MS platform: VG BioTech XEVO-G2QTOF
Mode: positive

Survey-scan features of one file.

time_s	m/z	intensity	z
252	287.055	3.0e3	1
276	123.082	1.8e2	-
276	283.169	1.3e3	-
276	422.199	1.2e3	-
276	169.086	9.2e2	-
276	173.097	4.7e2	-
276	263.143	4.6e2	-
276	405.191	4.4e2	-
276	415.230	2.8e2	-
276	125.094	1.3e2	-
276	147.082	6.2e1	-
277	590.280	6.1e3	1
277	171.077	4.2e2	-
277	223.114	1.6e2	-
277	266.164	1.5e2	-
277	574.289	1.2e2	-
277	122.028	6.7e1	-
278	572.271	7.5e2	-
279	555.257	1.4e2	-
283	191.141	3.2e2	-
285	137.096	1.1e2	-
285	107.082	9.3e1	-
292	149.134	4.1e1	-
293	109.100	5.6e2	-
293	175.147	5.5e2	-
293	193.156	3.6e2	-
293	211.170	1.4e2	-
293	137.095	1.3e2	-
293	119.083	2.2e2	-
293	123.079	1.2e2	-
294	193.166	9.5e1	-
299	299.165	1.2e2	-
316	122.026	2.2e2	-
319	283.170	9.3e2	-
319	449.233	5.3e2	-
319	265.160	3.4e2	-
320	139.074	2.7e2	-
320	486.276	5.7e1	-
325	169.081	1.8e2	-
334	169.085	6.3e2	-
